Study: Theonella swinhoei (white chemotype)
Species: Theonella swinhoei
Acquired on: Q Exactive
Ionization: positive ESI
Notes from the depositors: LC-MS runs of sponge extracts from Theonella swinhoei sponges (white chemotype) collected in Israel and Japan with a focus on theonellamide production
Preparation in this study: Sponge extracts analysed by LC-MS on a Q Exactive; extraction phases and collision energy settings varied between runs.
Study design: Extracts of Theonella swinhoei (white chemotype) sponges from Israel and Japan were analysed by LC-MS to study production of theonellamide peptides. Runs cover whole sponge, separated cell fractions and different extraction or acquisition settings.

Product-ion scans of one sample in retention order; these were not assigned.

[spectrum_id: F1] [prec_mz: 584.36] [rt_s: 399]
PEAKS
242.147   0.157
241.143   1.000
239.128   0.467
198.121   0.092
197.117   0.651
195.102   0.144
179.107   0.225
153.091   0.200
151.112   0.123
133.086   0.355

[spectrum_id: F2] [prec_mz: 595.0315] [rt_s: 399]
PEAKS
593.315   1.000
355.070   0.059
299.061   0.063
287.007   0.034
286.010   0.056
285.009   0.150
239.095   0.055
225.112   0.122
177.112   0.042
133.086   0.215

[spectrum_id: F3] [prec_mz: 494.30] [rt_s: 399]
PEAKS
241.143   1.000
240.131   0.105
239.128   0.706
197.117   0.898
195.102   0.304
179.107   0.219
177.091   0.089
151.112   0.115
133.086   0.379
113.060   0.388

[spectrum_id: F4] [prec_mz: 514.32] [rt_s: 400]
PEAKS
217.086   0.076
177.112   0.053
173.060   0.297
157.086   0.034
153.091   0.097
133.086   0.223
114.063   0.069
113.060   1.000

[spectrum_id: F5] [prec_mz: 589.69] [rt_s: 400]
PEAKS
269.057   0.030
219.101   0.026
179.182   0.022
177.112   0.147
175.075   0.055
173.060   0.034
157.086   0.255
134.090   0.037
133.086   1.000
131.070   0.027

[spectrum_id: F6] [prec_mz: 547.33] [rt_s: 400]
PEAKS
545.297   0.066
239.125   0.029
177.112   0.035
175.075   0.069
157.086   0.057
134.089   0.151
133.086   0.527
115.075   0.029
115.065   0.045
114.063   1.000

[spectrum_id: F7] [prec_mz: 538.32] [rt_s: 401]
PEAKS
300.062   0.135
299.061   0.413
241.143   1.000
240.131   0.123
239.128   0.825
197.117   0.770
195.102   0.286
179.107   0.224
133.086   0.261
113.060   0.305

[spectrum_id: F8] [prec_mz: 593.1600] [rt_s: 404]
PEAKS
356.070   0.173
355.070   0.455
299.062   0.428
286.010   0.224
285.009   1.000
239.095   0.362
225.112   0.426
177.112   0.201
167.055   0.155
133.086   0.875

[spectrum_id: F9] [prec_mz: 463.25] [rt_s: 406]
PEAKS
463.244   0.102
461.235   1.000
360.029   0.032
359.028   0.075
225.112   0.129
181.086   0.026
169.049   0.027
163.075   0.025
137.096   0.025
133.086   0.071

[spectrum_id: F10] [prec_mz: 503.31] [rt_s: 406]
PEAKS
134.089   0.035
133.086   0.086
115.064   0.031
114.063   0.358
113.060   1.000

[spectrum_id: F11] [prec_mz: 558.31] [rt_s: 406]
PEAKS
257.117   0.061
239.127   0.124
217.086   0.236
177.112   0.151
173.060   1.000
167.070   0.107
157.086   0.061
153.091   0.440
133.086   0.604
131.070   0.050

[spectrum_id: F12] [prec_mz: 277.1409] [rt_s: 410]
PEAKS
277.141   0.989
177.005   0.046
158.994   0.029
149.023   1.000
116.948   0.024
113.060   0.039
109.032   0.056
105.034   0.027
81.001   0.057
57.071   0.184

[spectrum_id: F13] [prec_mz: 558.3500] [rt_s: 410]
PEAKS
217.086   0.235
189.091   0.041
177.112   0.134
173.060   1.000
167.070   0.073
157.086   0.100
153.091   0.251
133.086   0.640
131.071   0.059
129.055   0.048

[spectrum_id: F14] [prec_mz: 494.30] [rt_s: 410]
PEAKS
241.143   1.000
240.131   0.110
239.128   0.716
197.117   0.887
195.102   0.296
179.107   0.217
177.091   0.090
151.112   0.104
133.086   0.336
113.060   0.490

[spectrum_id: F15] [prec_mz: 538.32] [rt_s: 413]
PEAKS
419.188   0.160
300.062   0.122
299.062   0.341
241.143   1.000
239.128   0.756
197.117   0.727
195.102   0.276
179.107   0.219
133.086   0.245
113.060   0.254

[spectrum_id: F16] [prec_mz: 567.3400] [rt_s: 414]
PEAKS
565.262   0.218
241.144   0.193
239.127   0.104
226.116   0.102
225.112   1.000
197.117   0.124
181.122   0.249
181.086   0.104
177.112   0.114
133.086   0.436

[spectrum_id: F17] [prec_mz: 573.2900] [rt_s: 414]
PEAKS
573.287   1.000
393.211   0.053
177.112   0.078
167.070   0.047
157.086   0.106
134.090   0.051
133.086   0.631

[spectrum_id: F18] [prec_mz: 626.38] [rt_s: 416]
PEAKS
370.194   0.107
369.191   0.374
241.143   1.000
240.131   0.129
239.128   0.865
197.117   0.606
195.102   0.231
179.107   0.213
151.112   0.122
133.086   0.244

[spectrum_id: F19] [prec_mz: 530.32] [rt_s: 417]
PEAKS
167.071   0.025
134.089   0.031
133.086   0.123
115.065   0.034
114.063   0.351
113.060   1.000

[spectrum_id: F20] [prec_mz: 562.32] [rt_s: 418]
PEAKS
309.133   0.186
237.112   0.142
219.102   0.329
217.086   0.163
201.091   0.134
177.112   0.183
176.079   0.121
175.075   1.000
173.060   0.597
133.086   0.787

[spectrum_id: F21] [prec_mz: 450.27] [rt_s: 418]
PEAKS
241.143   1.000
240.131   0.125
239.128   0.772
197.117   0.938
195.102   0.365
179.107   0.202
167.070   0.104
133.086   0.327
113.060   0.380
106.052   0.108

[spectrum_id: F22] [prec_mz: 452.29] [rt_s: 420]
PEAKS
242.147   0.161
241.143   0.998
239.128   0.496
198.121   0.137
197.117   1.000
195.102   0.240
179.107   0.251
151.112   0.114
133.086   0.290
113.060   0.451

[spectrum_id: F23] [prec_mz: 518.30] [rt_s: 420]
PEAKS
344.976   0.254
300.062   0.241
299.062   1.000
219.102   0.237
177.112   0.137
175.076   0.757
173.060   0.452
167.056   0.292
133.086   0.654
113.060   0.175

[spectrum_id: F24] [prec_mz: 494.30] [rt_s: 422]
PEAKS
241.143   1.000
240.131   0.119
239.128   0.770
197.117   0.866
195.102   0.303
179.107   0.233
177.091   0.092
151.112   0.108
133.086   0.295
113.060   0.443

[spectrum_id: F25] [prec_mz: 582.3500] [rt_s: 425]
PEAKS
463.215   0.161
241.143   1.000
240.131   0.120
239.128   0.747
197.117   0.667
195.102   0.233
179.107   0.210
177.091   0.089
151.112   0.108
133.086   0.214

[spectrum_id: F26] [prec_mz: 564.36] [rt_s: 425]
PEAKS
239.128   0.829
237.112   0.104
219.102   0.263
201.091   0.117
195.102   0.195
179.070   0.113
177.112   0.275
176.079   0.103
175.075   0.778
133.086   1.000

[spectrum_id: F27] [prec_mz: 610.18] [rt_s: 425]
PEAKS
355.070   0.306
299.061   0.193
285.009   0.273
241.143   0.495
239.127   0.361
239.095   0.154
225.112   1.000
197.117   0.279
179.107   0.182
133.086   0.539

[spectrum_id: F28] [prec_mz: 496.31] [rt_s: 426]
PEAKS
242.147   0.165
241.143   1.000
239.128   0.448
198.121   0.130
197.117   0.943
195.102   0.197
179.107   0.239
151.112   0.125
133.086   0.306
113.060   0.542

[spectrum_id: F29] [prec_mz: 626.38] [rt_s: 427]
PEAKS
369.190   0.081
241.143   1.000
240.131   0.116
239.128   0.836
197.117   0.578
195.102   0.227
179.107   0.224
177.091   0.098
151.112   0.107
133.086   0.232

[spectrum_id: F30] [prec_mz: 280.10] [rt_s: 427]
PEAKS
180.003   0.054
179.000   0.813
173.060   0.041
160.990   0.374
150.027   0.101
149.023   1.000
136.953   0.132
118.943   0.131
113.060   0.115
90.948   0.033

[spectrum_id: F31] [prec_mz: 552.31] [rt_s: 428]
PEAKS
550.292   0.507
227.128   0.275
226.115   0.151
225.112   1.000
181.086   0.153
169.049   0.188
163.075   0.190
137.096   0.126
135.080   0.121
133.086   0.284

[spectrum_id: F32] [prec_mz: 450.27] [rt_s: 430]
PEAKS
241.143   1.000
240.131   0.137
239.128   0.872
197.117   0.998
195.102   0.404
179.107   0.195
177.091   0.094
133.086   0.301
113.060   0.299
106.052   0.096

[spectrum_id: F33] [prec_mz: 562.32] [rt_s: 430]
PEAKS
219.102   0.382
217.086   0.157
201.091   0.140
177.112   0.214
177.083   0.108
176.079   0.139
175.075   1.000
174.063   0.106
173.060   0.634
133.086   0.805

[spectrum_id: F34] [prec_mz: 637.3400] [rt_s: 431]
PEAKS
637.341   1.000
225.112   0.116
181.122   0.061
179.107   0.010
177.112   0.016
169.050   0.018
163.075   0.017
137.096   0.013
135.081   0.015
133.086   0.072

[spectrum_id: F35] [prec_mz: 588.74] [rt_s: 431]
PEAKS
548.093   0.022
542.035   0.022
523.003   0.025
507.737   0.026
177.112   0.191
157.086   0.289
134.090   0.083
133.086   1.000
131.071   0.027

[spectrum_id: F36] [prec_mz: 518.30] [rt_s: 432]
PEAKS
344.976   0.261
300.062   0.237
299.062   1.000
219.102   0.301
201.091   0.162
175.075   1.000
173.060   0.574
167.056   0.284
133.086   0.711
113.060   0.188

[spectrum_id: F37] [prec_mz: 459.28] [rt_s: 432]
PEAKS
457.241   0.632
219.101   0.055
177.113   0.104
175.075   0.171
159.044   0.061
134.089   0.055
133.086   0.554
114.063   0.339
113.060   1.000
105.034   0.129

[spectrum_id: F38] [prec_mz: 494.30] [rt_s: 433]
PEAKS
241.143   1.000
240.131   0.137
239.128   0.806
197.117   0.878
195.102   0.334
179.107   0.221
177.091   0.094
151.112   0.104
133.086   0.255
113.060   0.273

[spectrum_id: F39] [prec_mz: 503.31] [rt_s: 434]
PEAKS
501.268   0.181
239.128   0.057
178.091   0.060
177.113   0.079
175.075   0.125
134.089   0.051
133.086   0.503
114.063   0.335
113.060   1.000
105.034   0.099

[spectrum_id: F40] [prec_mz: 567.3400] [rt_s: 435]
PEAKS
241.143   0.077
239.128   0.060
226.115   0.118
225.112   1.000
207.102   0.114
181.122   0.065
181.086   0.101
179.107   0.059
163.075   0.176
133.086   0.163

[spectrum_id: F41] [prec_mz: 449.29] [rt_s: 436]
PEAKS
240.131   0.122
239.128   1.000
195.102   0.447
177.112   0.087
177.091   0.097
167.070   0.072
141.091   0.082
133.086   0.393
113.060   0.119
106.052   0.080

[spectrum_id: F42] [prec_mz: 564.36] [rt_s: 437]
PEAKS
311.148   0.205
240.131   0.107
239.128   1.000
219.101   0.251
195.102   0.198
177.113   0.244
177.092   0.109
176.079   0.132
175.076   0.708
133.086   0.855

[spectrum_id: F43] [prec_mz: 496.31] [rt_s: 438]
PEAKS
242.147   0.165
241.143   1.000
239.128   0.488
198.121   0.129
197.117   0.898
195.102   0.200
179.107   0.236
151.112   0.108
133.086   0.197
113.060   0.326

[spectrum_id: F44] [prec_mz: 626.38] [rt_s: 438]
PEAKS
369.190   0.074
241.143   1.000
240.131   0.132
239.128   0.842
197.117   0.606
195.102   0.213
179.107   0.214
177.091   0.088
151.112   0.116
133.086   0.199

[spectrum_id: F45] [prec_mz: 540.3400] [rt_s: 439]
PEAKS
242.147   0.161
241.143   1.000
240.131   0.099
239.128   0.475
197.117   0.742
195.102   0.152
179.107   0.224
151.112   0.116
133.086   0.183
113.060   0.294

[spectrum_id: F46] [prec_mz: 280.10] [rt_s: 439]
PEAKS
180.002   0.046
179.000   0.655
173.060   0.067
160.989   0.278
150.027   0.099
149.023   1.000
136.953   0.102
118.943   0.110
113.060   0.087
90.948   0.028

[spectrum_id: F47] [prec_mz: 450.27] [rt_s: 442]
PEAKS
241.143   1.000
240.131   0.156
239.128   0.985
197.117   0.923
195.102   0.459
179.107   0.184
177.091   0.108
151.112   0.109
133.086   0.212
113.060   0.258

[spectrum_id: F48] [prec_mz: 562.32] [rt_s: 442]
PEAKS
547.311   0.095
219.102   0.352
217.086   0.148
201.091   0.159
177.112   0.178
176.079   0.121
175.075   1.000
174.063   0.116
173.060   0.653
133.086   0.781

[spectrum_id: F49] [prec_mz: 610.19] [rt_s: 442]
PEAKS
355.070   0.097
241.143   0.147
239.128   0.105
225.112   1.000
207.102   0.088
197.117   0.099
181.086   0.149
179.107   0.101
163.075   0.152
133.086   0.205

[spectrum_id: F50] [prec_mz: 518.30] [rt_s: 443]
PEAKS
344.976   0.262
300.062   0.224
299.061   1.000
219.102   0.188
177.112   0.126
175.075   0.624
173.060   0.372
167.056   0.315
149.045   0.131
133.086   0.478

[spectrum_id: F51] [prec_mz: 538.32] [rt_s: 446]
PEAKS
300.062   0.115
299.061   0.300
241.143   1.000
240.131   0.143
239.128   0.803
197.117   0.725
195.102   0.304
179.107   0.210
133.086   0.205
113.060   0.199

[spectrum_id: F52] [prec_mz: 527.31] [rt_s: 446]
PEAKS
525.288   0.115
185.081   0.024
177.112   0.035
167.070   0.064
157.086   0.021
133.086   0.182
114.063   0.064
113.060   1.000

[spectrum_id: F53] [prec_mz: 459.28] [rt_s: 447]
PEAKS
457.240   0.802
299.062   0.059
225.043   0.082
177.112   0.116
175.075   0.183
167.056   0.065
133.086   0.600
114.063   0.331
113.060   1.000
105.034   0.133

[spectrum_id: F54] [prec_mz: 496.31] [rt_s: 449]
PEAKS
242.147   0.161
241.143   1.000
239.128   0.562
198.121   0.113
197.117   0.931
195.102   0.234
179.107   0.241
151.112   0.128
133.086   0.202
113.060   0.298

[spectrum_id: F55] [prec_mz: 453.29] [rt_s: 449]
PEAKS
242.147   0.171
241.143   1.000
240.131   0.176
239.128   0.137
198.121   0.138
197.117   0.931
179.107   0.217
151.112   0.107
133.086   0.174
113.060   0.280

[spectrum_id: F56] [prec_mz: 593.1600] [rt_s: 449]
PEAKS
355.070   0.216
299.062   0.165
286.010   0.095
285.009   0.408
239.095   0.132
225.112   1.000
207.102   0.138
181.122   0.109
163.075   0.187
133.086   0.253

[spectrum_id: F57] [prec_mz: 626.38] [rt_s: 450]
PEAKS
241.143   1.000
240.131   0.129
239.128   0.823
197.117   0.591
195.102   0.218
179.107   0.189
177.091   0.092
151.112   0.111
149.096   0.059
133.086   0.180

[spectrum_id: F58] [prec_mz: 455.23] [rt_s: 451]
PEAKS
455.225   0.316
242.147   0.084
241.143   0.061
198.121   0.066
197.117   0.073
175.075   0.032
173.060   0.037
133.086   0.133
114.063   0.063
113.060   1.000

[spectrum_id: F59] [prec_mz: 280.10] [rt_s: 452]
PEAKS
180.003   0.070
179.000   0.936
177.005   0.037
173.060   0.057
160.990   0.417
150.027   0.100
149.023   1.000
136.953   0.154
118.943   0.160
113.060   0.085

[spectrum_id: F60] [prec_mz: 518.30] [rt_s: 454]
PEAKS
344.976   0.270
300.062   0.233
299.062   1.000
219.102   0.187
201.091   0.131
175.075   0.659
173.060   0.419
167.056   0.300
149.045   0.128
133.086   0.479

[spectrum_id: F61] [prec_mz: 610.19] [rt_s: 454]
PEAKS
356.070   0.212
355.070   0.625
299.062   0.324
285.009   0.492
241.143   0.589
239.127   0.393
239.095   0.311
225.112   1.000
197.117   0.304
133.086   0.440

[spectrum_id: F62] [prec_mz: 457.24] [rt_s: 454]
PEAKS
457.240   0.601
455.225   0.391
177.112   0.031
175.075   0.058
173.060   0.035
157.085   0.021
133.086   0.163
114.063   0.082
113.060   1.000
105.034   0.032

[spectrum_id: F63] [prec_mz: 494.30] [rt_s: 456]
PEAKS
241.143   1.000
240.131   0.171
239.128   0.951
197.117   0.869
195.102   0.433
179.107   0.226
177.091   0.097
151.112   0.107
133.086   0.317
113.060   0.239

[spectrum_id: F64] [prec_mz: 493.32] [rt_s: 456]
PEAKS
240.131   0.131
239.128   1.000
196.105   0.040
195.102   0.418
177.112   0.060
177.091   0.105
149.096   0.053
141.091   0.048
133.086   0.268
113.060   0.077

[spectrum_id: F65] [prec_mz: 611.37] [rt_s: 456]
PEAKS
356.071   0.285
355.070   0.702
299.062   0.441
285.009   0.723
241.144   0.811
239.127   0.462
239.095   0.393
225.112   1.000
197.117   0.419
133.086   0.411

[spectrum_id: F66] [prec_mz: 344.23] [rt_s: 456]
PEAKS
252.997   0.029
251.000   0.050
177.112   0.021
176.989   0.073
175.075   0.025
174.992   0.387
133.086   0.094
113.060   0.044
98.985   1.000
89.060   0.138

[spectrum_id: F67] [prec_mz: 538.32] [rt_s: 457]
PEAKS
300.062   0.135
299.062   0.383
241.143   1.000
240.131   0.137
239.128   0.823
197.117   0.733
195.102   0.286
179.107   0.211
133.086   0.160
113.060   0.168

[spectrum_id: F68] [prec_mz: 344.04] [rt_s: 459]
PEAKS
252.997   0.027
251.000   0.051
176.989   0.075
175.075   0.028
174.992   0.384
133.086   0.107
113.060   0.045
98.985   1.000
89.060   0.151

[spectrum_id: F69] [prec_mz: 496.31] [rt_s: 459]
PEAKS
242.147   0.157
241.143   1.000
239.128   0.553
198.121   0.120
197.117   0.910
195.102   0.241
179.107   0.233
151.112   0.122
133.086   0.209
113.060   0.288

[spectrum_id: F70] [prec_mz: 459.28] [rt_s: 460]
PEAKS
457.241   1.000
299.062   0.047
239.095   0.056
225.043   0.049
177.112   0.056
175.075   0.122
133.086   0.311
114.063   0.125
113.060   0.446
105.034   0.065

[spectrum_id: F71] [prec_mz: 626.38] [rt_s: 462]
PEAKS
241.143   1.000
240.131   0.136
239.128   0.862
197.117   0.609
195.102   0.226
179.107   0.202
177.091   0.093
151.112   0.108
149.096   0.064
133.086   0.193

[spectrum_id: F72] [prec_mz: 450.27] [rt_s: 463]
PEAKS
241.143   1.000
240.131   0.063
239.128   0.346
197.117   0.874
195.102   0.162
179.107   0.166
169.122   0.047
151.112   0.087
133.086   0.081
113.060   0.159

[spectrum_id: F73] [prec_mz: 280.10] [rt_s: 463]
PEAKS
230.868   0.024
180.003   0.046
179.000   0.643
177.005   0.027
160.990   0.289
150.027   0.103
149.023   1.000
136.953   0.104
118.943   0.109
113.060   0.067

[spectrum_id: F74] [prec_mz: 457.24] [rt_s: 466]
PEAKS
457.240   0.405
455.225   0.048
177.112   0.025
175.075   0.062
173.060   0.040
157.086   0.023
133.086   0.150
114.063   0.079
113.060   1.000
105.034   0.034

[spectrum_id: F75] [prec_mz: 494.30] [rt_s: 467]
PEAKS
241.143   0.957
240.131   0.149
239.128   1.000
197.117   0.809
195.102   0.394
179.107   0.193
177.091   0.124
151.111   0.088
133.086   0.265
113.060   0.189

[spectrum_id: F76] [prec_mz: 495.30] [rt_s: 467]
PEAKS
242.146   0.139
241.143   1.000
240.131   0.129
239.127   0.802
197.117   0.870
195.101   0.331
179.106   0.229
151.112   0.103
133.086   0.230
113.060   0.228

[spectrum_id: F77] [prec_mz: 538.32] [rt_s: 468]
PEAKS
300.062   0.152
299.061   0.402
241.143   1.000
240.131   0.134
239.128   0.902
197.117   0.740
195.102   0.304
179.107   0.181
133.086   0.156
113.060   0.147

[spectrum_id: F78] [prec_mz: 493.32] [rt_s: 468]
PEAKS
240.131   0.120
239.128   1.000
196.105   0.043
195.102   0.409
177.112   0.034
177.091   0.105
149.096   0.059
133.086   0.176
121.101   0.031
113.060   0.051

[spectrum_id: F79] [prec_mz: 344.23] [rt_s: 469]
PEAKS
252.997   0.033
251.000   0.050
176.989   0.078
174.992   0.395
133.086   0.066
98.985   1.000
89.060   0.107

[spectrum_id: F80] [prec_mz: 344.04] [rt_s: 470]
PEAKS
252.997   0.028
251.000   0.054
195.102   0.021
177.112   0.021
176.989   0.078
175.075   0.030
174.992   0.385
133.086   0.113
98.985   1.000
89.060   0.169

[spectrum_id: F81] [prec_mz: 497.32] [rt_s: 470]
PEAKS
242.147   0.180
241.143   1.000
240.131   0.113
239.127   0.097
198.120   0.129
197.117   0.886
179.107   0.242
151.112   0.129
133.086   0.152
113.060   0.293

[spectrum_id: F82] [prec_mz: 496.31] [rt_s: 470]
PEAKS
242.147   0.170
241.143   1.000
240.131   0.142
239.128   0.707
198.121   0.116
197.117   0.871
195.102   0.270
179.107   0.224
133.086   0.177
113.060   0.240

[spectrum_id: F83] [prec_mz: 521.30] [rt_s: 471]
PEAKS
344.976   0.248
301.059   0.233
300.062   0.348
299.061   1.000
241.143   0.625
239.128   0.638
197.117   0.461
167.055   0.373
133.086   0.407
113.060   0.249

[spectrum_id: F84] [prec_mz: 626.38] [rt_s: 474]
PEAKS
241.143   1.000
240.131   0.128
239.128   0.878
197.117   0.612
195.102   0.235
179.107   0.200
177.091   0.104
151.112   0.112
149.096   0.060
133.086   0.175

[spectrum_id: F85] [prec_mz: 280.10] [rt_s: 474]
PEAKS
230.868   0.024
180.003   0.040
179.000   0.563
160.990   0.216
150.027   0.098
149.023   1.000
136.953   0.082
118.943   0.097
113.060   0.050
90.948   0.026

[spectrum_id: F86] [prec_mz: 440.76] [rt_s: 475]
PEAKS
273.133   0.055
185.081   0.103
177.112   0.062
173.059   0.044
167.070   0.276
133.086   0.350
114.063   0.083
113.060   1.000
106.052   0.561
105.045   0.080

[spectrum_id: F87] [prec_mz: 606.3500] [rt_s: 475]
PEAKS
591.338   0.107
367.212   0.122
219.102   0.379
217.086   0.182
201.091   0.172
177.112   0.167
176.079   0.122
175.075   1.000
173.060   0.664
133.086   0.695

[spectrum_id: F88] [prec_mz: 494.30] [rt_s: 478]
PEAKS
241.143   0.614
240.131   0.168
239.128   1.000
197.117   0.496
195.102   0.409
179.107   0.129
177.091   0.112
151.112   0.063
133.086   0.117
113.060   0.116

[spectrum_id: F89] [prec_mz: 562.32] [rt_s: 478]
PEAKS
547.311   0.094
219.102   0.338
217.086   0.157
201.091   0.192
177.112   0.136
176.079   0.138
175.075   1.000
174.063   0.110
173.060   0.629
133.086   0.565

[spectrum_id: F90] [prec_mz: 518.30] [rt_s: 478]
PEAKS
344.976   0.252
300.062   0.221
299.062   1.000
219.102   0.163
201.091   0.140
175.075   0.573
173.060   0.404
167.056   0.295
149.045   0.122
133.086   0.432

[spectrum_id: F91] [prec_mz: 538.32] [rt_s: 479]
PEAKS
300.062   0.125
299.061   0.328
241.143   1.000
240.131   0.148
239.128   0.989
197.117   0.716
195.102   0.332
179.107   0.181
133.086   0.170
113.060   0.179

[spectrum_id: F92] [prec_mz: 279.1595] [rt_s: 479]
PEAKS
179.000   0.564
160.990   0.239
150.027   0.093
149.023   1.000
136.953   0.216
118.943   0.227
113.060   0.047
109.032   0.042
90.948   0.041
57.071   0.168

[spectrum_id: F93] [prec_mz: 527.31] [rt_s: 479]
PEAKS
525.288   0.103
241.143   0.028
197.117   0.031
177.113   0.034
167.070   0.046
159.044   0.037
157.086   0.021
133.086   0.186
114.063   0.077
113.060   1.000

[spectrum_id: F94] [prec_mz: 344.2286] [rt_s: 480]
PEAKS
176.989   0.031
174.992   0.149
133.086   0.051
98.985   1.000
89.060   0.140

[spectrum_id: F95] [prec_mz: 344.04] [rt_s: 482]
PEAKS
252.997   0.027
251.000   0.053
176.989   0.083
175.075   0.022
174.992   0.388
133.086   0.084
98.985   1.000
89.060   0.134

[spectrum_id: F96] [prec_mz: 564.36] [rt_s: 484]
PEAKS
240.131   0.138
239.128   1.000
219.102   0.234
201.091   0.102
195.102   0.267
177.112   0.150
177.091   0.172
176.079   0.110
175.075   0.622
133.086   0.605

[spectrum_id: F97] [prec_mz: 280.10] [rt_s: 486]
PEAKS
180.002   0.061
179.000   0.853
177.005   0.036
160.989   0.361
150.027   0.105
149.023   1.000
136.953   0.128
118.943   0.151
113.060   0.053
90.948   0.034

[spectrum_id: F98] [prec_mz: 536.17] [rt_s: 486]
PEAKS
359.028   0.080
344.976   0.129
300.062   0.164
299.061   0.631
239.128   1.000
195.102   0.322
177.091   0.098
167.056   0.167
149.045   0.077
133.086   0.151

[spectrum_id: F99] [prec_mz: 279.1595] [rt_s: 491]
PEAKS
179.000   0.519
160.990   0.218
150.027   0.091
149.023   1.000
136.953   0.212
118.943   0.242
113.060   0.046
109.032   0.039
90.948   0.048
57.071   0.170

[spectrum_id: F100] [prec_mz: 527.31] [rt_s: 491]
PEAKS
525.286   0.093
241.143   0.060
197.117   0.049
177.112   0.076
167.070   0.103
141.091   0.059
133.086   0.350
117.055   0.050
114.063   0.077
113.060   1.000
